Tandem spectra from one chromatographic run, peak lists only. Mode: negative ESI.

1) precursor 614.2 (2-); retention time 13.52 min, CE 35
mass_to_charge: 398.8 relInt: 253 / mass_to_charge: 568.1 relInt: 632 / mass_to_charge: 568.8 relInt: 591 / mass_to_charge: 569.7 relInt: 75 / mass_to_charge: 591.5 relInt: 999 / mass_to_charge: 596.1 relInt: 156 / mass_to_charge: 599.8 relInt: 915

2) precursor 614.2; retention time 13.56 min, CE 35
mass_to_charge: 468.8 relInt: 42 / mass_to_charge: 523.9 relInt: 374 / mass_to_charge: 564.5 relInt: 999 / mass_to_charge: 567.7 relInt: 419 / mass_to_charge: 579.1 relInt: 621 / mass_to_charge: 591.4 relInt: 138 / mass_to_charge: 596.8 relInt: 66 / mass_to_charge: 604.9 relInt: 274 / mass_to_charge: 613.9 relInt: 148

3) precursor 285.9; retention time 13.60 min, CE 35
mass_to_charge: 239.9 relInt: 999 / mass_to_charge: 268.0 relInt: 52

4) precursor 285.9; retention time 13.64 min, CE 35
mass_to_charge: 240.0 relInt: 999 / mass_to_charge: 242.0 relInt: 43 / mass_to_charge: 268.0 relInt: 76

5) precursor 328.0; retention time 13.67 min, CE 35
mass_to_charge: 236.0 relInt: 105 / mass_to_charge: 239.9 relInt: 34 / mass_to_charge: 282.0 relInt: 999 / mass_to_charge: 283.7 relInt: 146 / mass_to_charge: 309.9 relInt: 106

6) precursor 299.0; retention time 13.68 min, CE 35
mass_to_charge: 253.0 relInt: 999 / mass_to_charge: 255.0 relInt: 100 / mass_to_charge: 280.9 relInt: 37

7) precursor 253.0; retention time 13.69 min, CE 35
mass_to_charge: 207.0 relInt: 999 / mass_to_charge: 208.9 relInt: 38

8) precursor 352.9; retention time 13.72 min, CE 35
mass_to_charge: 191.0 relInt: 75 / mass_to_charge: 218.9 relInt: 56 / mass_to_charge: 262.9 relInt: 999 / mass_to_charge: 264.9 relInt: 297 / mass_to_charge: 308.8 relInt: 300

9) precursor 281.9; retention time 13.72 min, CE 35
mass_to_charge: 235.9 relInt: 999 / mass_to_charge: 238.0 relInt: 34

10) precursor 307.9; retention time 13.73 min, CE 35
mass_to_charge: 215.9 relInt: 68 / mass_to_charge: 217.9 relInt: 38 / mass_to_charge: 263.8 relInt: 999

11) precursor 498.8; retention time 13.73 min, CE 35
mass_to_charge: 190.9 relInt: 160 / mass_to_charge: 265.0 relInt: 35 / mass_to_charge: 308.9 relInt: 38 / mass_to_charge: 352.9 relInt: 999 / mass_to_charge: 408.9 relInt: 275 / mass_to_charge: 452.9 relInt: 32 / mass_to_charge: 480.9 relInt: 41

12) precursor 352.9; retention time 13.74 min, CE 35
mass_to_charge: 190.9 relInt: 53 / mass_to_charge: 218.9 relInt: 57 / mass_to_charge: 262.9 relInt: 999 / mass_to_charge: 264.9 relInt: 312 / mass_to_charge: 308.8 relInt: 266

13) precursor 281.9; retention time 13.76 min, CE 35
mass_to_charge: 236.0 relInt: 999

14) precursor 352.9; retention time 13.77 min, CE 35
mass_to_charge: 191.0 relInt: 57 / mass_to_charge: 219.0 relInt: 72 / mass_to_charge: 262.9 relInt: 999 / mass_to_charge: 264.9 relInt: 443 / mass_to_charge: 308.9 relInt: 373

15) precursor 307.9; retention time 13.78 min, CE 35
mass_to_charge: 215.9 relInt: 384 / mass_to_charge: 217.8 relInt: 37 / mass_to_charge: 262.1 relInt: 44 / mass_to_charge: 263.8 relInt: 999

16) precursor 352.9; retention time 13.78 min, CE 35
mass_to_charge: 190.9 relInt: 65 / mass_to_charge: 218.8 relInt: 63 / mass_to_charge: 262.8 relInt: 999 / mass_to_charge: 264.9 relInt: 412 / mass_to_charge: 309.0 relInt: 325

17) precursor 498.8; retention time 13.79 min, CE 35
mass_to_charge: 191.0 relInt: 187 / mass_to_charge: 265.1 relInt: 36 / mass_to_charge: 353.0 relInt: 999 / mass_to_charge: 408.9 relInt: 320 / mass_to_charge: 410.0 relInt: 33 / mass_to_charge: 424.8 relInt: 37 / mass_to_charge: 452.7 relInt: 115 / mass_to_charge: 487.1 relInt: 31

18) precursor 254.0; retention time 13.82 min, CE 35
mass_to_charge: 207.0 relInt: 166 / mass_to_charge: 208.0 relInt: 275 / mass_to_charge: 215.9 relInt: 385 / mass_to_charge: 218.0 relInt: 999 / mass_to_charge: 225.4 relInt: 39 / mass_to_charge: 236.0 relInt: 633 / mass_to_charge: 239.1 relInt: 30

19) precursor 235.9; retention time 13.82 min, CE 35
mass_to_charge: 145.9 relInt: 999 / mass_to_charge: 148.0 relInt: 46 / mass_to_charge: 191.3 relInt: 50 / mass_to_charge: 191.9 relInt: 260 / mass_to_charge: 220.9 relInt: 46

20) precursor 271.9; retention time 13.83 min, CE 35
mass_to_charge: 225.9 relInt: 961 / mass_to_charge: 236.0 relInt: 321 / mass_to_charge: 253.9 relInt: 195 / mass_to_charge: 255.1 relInt: 33 / mass_to_charge: 256.9 relInt: 999

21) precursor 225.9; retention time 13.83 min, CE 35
mass_to_charge: 135.9 relInt: 240 / mass_to_charge: 181.9 relInt: 999

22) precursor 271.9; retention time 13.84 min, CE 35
mass_to_charge: 226.0 relInt: 999 / mass_to_charge: 228.0 relInt: 39 / mass_to_charge: 236.0 relInt: 131 / mass_to_charge: 253.9 relInt: 123 / mass_to_charge: 255.1 relInt: 37 / mass_to_charge: 257.0 relInt: 803

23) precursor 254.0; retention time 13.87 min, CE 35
mass_to_charge: 207.0 relInt: 68 / mass_to_charge: 208.0 relInt: 392 / mass_to_charge: 216.0 relInt: 586 / mass_to_charge: 217.9 relInt: 999 / mass_to_charge: 235.9 relInt: 757

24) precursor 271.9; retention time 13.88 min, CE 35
mass_to_charge: 225.9 relInt: 940 / mass_to_charge: 228.0 relInt: 50 / mass_to_charge: 236.0 relInt: 204 / mass_to_charge: 254.0 relInt: 110 / mass_to_charge: 255.1 relInt: 99 / mass_to_charge: 257.0 relInt: 999

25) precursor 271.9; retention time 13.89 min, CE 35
mass_to_charge: 225.3 relInt: 64 / mass_to_charge: 226.0 relInt: 780 / mass_to_charge: 236.0 relInt: 161 / mass_to_charge: 254.0 relInt: 131 / mass_to_charge: 255.0 relInt: 46 / mass_to_charge: 257.0 relInt: 999

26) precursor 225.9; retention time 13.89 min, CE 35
mass_to_charge: 135.8 relInt: 241 / mass_to_charge: 181.9 relInt: 999

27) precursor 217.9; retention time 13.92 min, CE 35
mass_to_charge: 173.9 relInt: 71 / mass_to_charge: 181.8 relInt: 66 / mass_to_charge: 202.9 relInt: 999

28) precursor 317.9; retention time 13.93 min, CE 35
mass_to_charge: 225.8 relInt: 94 / mass_to_charge: 271.9 relInt: 999

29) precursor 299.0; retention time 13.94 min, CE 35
mass_to_charge: 253.0 relInt: 999 / mass_to_charge: 255.1 relInt: 62

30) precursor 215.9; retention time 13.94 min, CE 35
mass_to_charge: 200.9 relInt: 999

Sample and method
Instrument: LTQ-FT (Thermo Fisher Scientific)
Sample: a blank or control run
Title: LC-MS analysis of parsley
Accession: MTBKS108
